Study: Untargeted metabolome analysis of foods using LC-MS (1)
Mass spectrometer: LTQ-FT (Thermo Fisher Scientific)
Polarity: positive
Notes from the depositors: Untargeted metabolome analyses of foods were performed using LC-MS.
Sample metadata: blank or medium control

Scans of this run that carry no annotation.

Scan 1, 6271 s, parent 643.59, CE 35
MZ 266.14 INT 0.106;
MZ 345.34 INT 0.173;
MZ 355.89 INT 0.159;
MZ 365.20 INT 0.170;
MZ 375.30 INT 0.180;
MZ 427.83 INT 0.285;
MZ 451.12 INT 0.253;
MZ 612.24 INT 0.180;
MZ 625.42 INT 1.000;
MZ 626.35 INT 0.184

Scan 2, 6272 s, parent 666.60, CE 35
MZ 320.27 INT 0.972;
MZ 380.27 INT 0.601;
MZ 437.84 INT 0.555;
MZ 451.45 INT 0.660;
MZ 491.41 INT 0.591;
MZ 501.35 INT 0.925;
MZ 530.05 INT 0.703;
MZ 537.71 INT 0.553;
MZ 579.67 INT 0.543;
MZ 649.38 INT 1.000

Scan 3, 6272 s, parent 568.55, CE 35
MZ 310.52 INT 0.039;
MZ 313.12 INT 0.061;
MZ 423.28 INT 0.036;
MZ 501.29 INT 0.038;
MZ 519.27 INT 0.061;
MZ 523.15 INT 0.038;
MZ 537.41 INT 0.053;
MZ 550.09 INT 0.072;
MZ 550.76 INT 1.000;
MZ 551.57 INT 0.290

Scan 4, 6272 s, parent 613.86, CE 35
MZ 309.51 INT 0.301;
MZ 395.38 INT 0.219;
MZ 544.76 INT 0.423;
MZ 551.51 INT 0.308;
MZ 557.91 INT 0.275;
MZ 577.33 INT 0.262;
MZ 594.52 INT 0.294;
MZ 595.16 INT 0.681;
MZ 596.49 INT 1.000;
MZ 597.45 INT 0.199

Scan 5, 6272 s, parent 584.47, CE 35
MZ 213.29 INT 0.043;
MZ 235.15 INT 0.043;
MZ 249.10 INT 0.055;
MZ 329.23 INT 0.047;
MZ 375.25 INT 0.042;
MZ 405.36 INT 0.059;
MZ 415.50 INT 0.092;
MZ 448.55 INT 0.043;
MZ 535.35 INT 0.052;
MZ 567.22 INT 1.000

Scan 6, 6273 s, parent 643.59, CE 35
MZ 370.96 INT 0.792;
MZ 375.22 INT 0.562;
MZ 462.24 INT 0.352;
MZ 464.22 INT 0.604;
MZ 561.31 INT 0.792;
MZ 574.99 INT 1.000;
MZ 583.63 INT 0.322;
MZ 593.87 INT 0.348;
MZ 594.63 INT 0.794;
MZ 643.61 INT 0.290

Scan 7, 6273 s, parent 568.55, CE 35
MZ 295.38 INT 0.049;
MZ 300.96 INT 0.050;
MZ 330.28 INT 0.077;
MZ 461.28 INT 0.033;
MZ 501.32 INT 0.030;
MZ 519.45 INT 0.112;
MZ 523.23 INT 0.032;
MZ 537.34 INT 0.091;
MZ 550.69 INT 1.000;
MZ 551.60 INT 0.344

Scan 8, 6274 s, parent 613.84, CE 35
MZ 268.95 INT 0.316;
MZ 421.25 INT 0.341;
MZ 442.29 INT 0.484;
MZ 455.97 INT 0.514;
MZ 479.24 INT 0.335;
MZ 493.58 INT 0.617;
MZ 582.45 INT 0.789;
MZ 595.50 INT 1.000;
MZ 596.31 INT 0.407;
MZ 597.47 INT 0.586

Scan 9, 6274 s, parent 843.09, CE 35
MZ 222.94 INT 0.776;
MZ 435.39 INT 0.648;
MZ 453.58 INT 0.520;
MZ 469.41 INT 0.497;
MZ 559.32 INT 0.377;
MZ 564.68 INT 0.512;
MZ 597.63 INT 0.647;
MZ 639.29 INT 1.000;
MZ 711.62 INT 0.527;
MZ 733.50 INT 0.419

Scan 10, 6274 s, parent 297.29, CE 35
MZ 183.12 INT 0.182;
MZ 203.28 INT 0.164;
MZ 209.15 INT 0.105;
MZ 211.21 INT 0.176;
MZ 239.21 INT 0.097;
MZ 242.68 INT 0.084;
MZ 251.18 INT 0.134;
MZ 262.06 INT 0.097;
MZ 278.65 INT 0.320;
MZ 279.26 INT 1.000

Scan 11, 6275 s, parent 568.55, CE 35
MZ 330.57 INT 0.224;
MZ 343.32 INT 0.076;
MZ 476.94 INT 0.063;
MZ 501.39 INT 0.068;
MZ 523.25 INT 0.269;
MZ 530.75 INT 0.071;
MZ 532.74 INT 0.059;
MZ 537.10 INT 0.191;
MZ 550.61 INT 1.000;
MZ 551.62 INT 0.354

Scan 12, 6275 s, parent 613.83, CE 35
MZ 244.03 INT 0.439;
MZ 279.23 INT 0.354;
MZ 314.54 INT 0.306;
MZ 328.64 INT 0.247;
MZ 347.44 INT 0.273;
MZ 353.43 INT 0.293;
MZ 511.23 INT 0.272;
MZ 525.33 INT 0.425;
MZ 564.89 INT 0.461;
MZ 596.64 INT 1.000

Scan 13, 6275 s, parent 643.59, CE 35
MZ 191.01 INT 0.901;
MZ 300.99 INT 0.704;
MZ 313.07 INT 0.817;
MZ 415.40 INT 0.589;
MZ 463.18 INT 0.915;
MZ 523.48 INT 0.998;
MZ 534.91 INT 1.000;
MZ 577.29 INT 0.562;
MZ 595.65 INT 0.589;
MZ 627.51 INT 0.589

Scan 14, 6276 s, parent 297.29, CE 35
MZ 90.25 INT 0.065;
MZ 175.26 INT 0.045;
MZ 209.03 INT 0.042;
MZ 229.51 INT 0.047;
MZ 253.08 INT 0.139;
MZ 266.34 INT 0.041;
MZ 267.22 INT 0.167;
MZ 270.17 INT 0.161;
MZ 279.27 INT 1.000;
MZ 280.12 INT 0.069

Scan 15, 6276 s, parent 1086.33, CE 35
MZ 341.28 INT 0.364;
MZ 465.96 INT 0.421;
MZ 494.17 INT 0.464;
MZ 615.68 INT 1.000;
MZ 664.72 INT 0.276;
MZ 777.47 INT 0.546;
MZ 914.28 INT 0.448;
MZ 966.48 INT 0.665;
MZ 1025.75 INT 0.490;
MZ 1052.51 INT 0.541

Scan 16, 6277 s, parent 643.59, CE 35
MZ 308.72 INT 0.311;
MZ 357.19 INT 0.445;
MZ 423.44 INT 0.326;
MZ 453.55 INT 0.490;
MZ 522.92 INT 0.568;
MZ 540.13 INT 0.415;
MZ 587.39 INT 0.285;
MZ 608.29 INT 0.274;
MZ 626.28 INT 0.320;
MZ 627.13 INT 1.000

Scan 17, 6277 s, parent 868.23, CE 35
MZ 297.46 INT 0.506;
MZ 341.04 INT 1.000;
MZ 357.27 INT 0.306;
MZ 401.34 INT 0.286;
MZ 477.24 INT 0.419;
MZ 504.88 INT 0.432;
MZ 633.84 INT 0.359;
MZ 708.61 INT 0.416;
MZ 800.80 INT 0.702;
MZ 836.63 INT 0.285

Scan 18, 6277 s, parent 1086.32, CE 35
MZ 354.97 INT 0.449;
MZ 404.15 INT 0.415;
MZ 571.91 INT 0.730;
MZ 733.71 INT 0.643;
MZ 876.48 INT 0.595;
MZ 897.98 INT 0.427;
MZ 1028.24 INT 0.427;
MZ 1040.31 INT 0.587;
MZ 1041.73 INT 1.000;
MZ 1086.23 INT 0.582

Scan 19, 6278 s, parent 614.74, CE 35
MZ 237.23 INT 0.268;
MZ 373.14 INT 0.344;
MZ 425.39 INT 0.391;
MZ 537.54 INT 0.368;
MZ 549.31 INT 0.355;
MZ 565.28 INT 0.309;
MZ 579.16 INT 0.268;
MZ 583.52 INT 0.506;
MZ 585.56 INT 0.284;
MZ 597.44 INT 1.000

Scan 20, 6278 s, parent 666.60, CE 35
MZ 347.09 INT 0.253;
MZ 371.01 INT 0.221;
MZ 413.62 INT 0.403;
MZ 444.04 INT 0.422;
MZ 581.10 INT 0.225;
MZ 599.59 INT 0.492;
MZ 617.63 INT 0.805;
MZ 620.37 INT 0.495;
MZ 635.43 INT 1.000;
MZ 648.67 INT 0.303

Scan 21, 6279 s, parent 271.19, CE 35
MZ 122.96 INT 0.083;
MZ 146.12 INT 0.174;
MZ 253.12 INT 1.000

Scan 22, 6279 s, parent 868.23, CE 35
MZ 355.23 INT 0.371;
MZ 401.06 INT 0.255;
MZ 431.28 INT 0.329;
MZ 489.06 INT 0.513;
MZ 563.12 INT 0.536;
MZ 578.98 INT 0.620;
MZ 601.75 INT 0.276;
MZ 628.30 INT 0.211;
MZ 771.58 INT 0.288;
MZ 800.76 INT 1.000

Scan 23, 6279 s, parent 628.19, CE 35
MZ 175.05 INT 0.175;
MZ 315.44 INT 0.209;
MZ 539.45 INT 0.229;
MZ 560.44 INT 0.416;
MZ 574.34 INT 0.190;
MZ 578.41 INT 0.370;
MZ 592.80 INT 0.195;
MZ 609.68 INT 0.353;
MZ 610.74 INT 0.442;
MZ 611.39 INT 1.000

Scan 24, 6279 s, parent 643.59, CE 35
MZ 235.14 INT 0.606;
MZ 298.07 INT 0.402;
MZ 311.19 INT 0.306;
MZ 339.03 INT 0.458;
MZ 355.02 INT 0.408;
MZ 373.06 INT 0.973;
MZ 446.17 INT 0.958;
MZ 552.72 INT 0.890;
MZ 613.67 INT 0.969;
MZ 626.71 INT 1.000

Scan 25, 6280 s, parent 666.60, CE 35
MZ 212.27 INT 0.255;
MZ 349.11 INT 0.662;
MZ 549.32 INT 0.440;
MZ 560.68 INT 1.000;
MZ 593.12 INT 0.771;
MZ 607.89 INT 0.423;
MZ 613.36 INT 0.297;
MZ 617.09 INT 0.549;
MZ 635.44 INT 0.684;
MZ 649.69 INT 0.339

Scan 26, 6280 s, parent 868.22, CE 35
MZ 337.32 INT 0.285;
MZ 340.95 INT 0.258;
MZ 385.35 INT 0.216;
MZ 431.19 INT 0.264;
MZ 563.13 INT 0.279;
MZ 647.67 INT 0.411;
MZ 653.12 INT 0.944;
MZ 752.79 INT 0.292;
MZ 800.85 INT 1.000;
MZ 867.90 INT 0.528

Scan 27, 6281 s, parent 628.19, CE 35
MZ 355.14 INT 0.367;
MZ 370.86 INT 0.327;
MZ 388.95 INT 0.384;
MZ 516.61 INT 0.363;
MZ 519.57 INT 0.395;
MZ 543.26 INT 0.360;
MZ 578.50 INT 0.363;
MZ 593.04 INT 1.000;
MZ 610.64 INT 0.693;
MZ 611.28 INT 0.791

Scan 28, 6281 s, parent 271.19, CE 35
MZ 81.26 INT 0.149;
MZ 140.68 INT 0.079;
MZ 159.02 INT 0.063;
MZ 177.28 INT 0.069;
MZ 210.05 INT 0.243;
MZ 224.90 INT 0.069;
MZ 240.13 INT 0.706;
MZ 241.18 INT 0.341;
MZ 253.29 INT 1.000;
MZ 254.04 INT 0.313

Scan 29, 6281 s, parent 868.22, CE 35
MZ 295.42 INT 0.305;
MZ 356.31 INT 0.305;
MZ 490.08 INT 0.489;
MZ 564.25 INT 0.447;
MZ 637.02 INT 0.359;
MZ 653.07 INT 0.325;
MZ 722.45 INT 0.288;
MZ 800.73 INT 0.364;
MZ 801.83 INT 1.000;
MZ 802.57 INT 0.297

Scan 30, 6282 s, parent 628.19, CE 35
MZ 206.95 INT 0.262;
MZ 266.99 INT 0.159;
MZ 354.58 INT 0.228;
MZ 370.99 INT 0.441;
MZ 379.91 INT 0.175;
MZ 445.17 INT 0.225;
MZ 579.39 INT 0.327;
MZ 592.72 INT 0.166;
MZ 610.05 INT 0.327;
MZ 611.24 INT 1.000
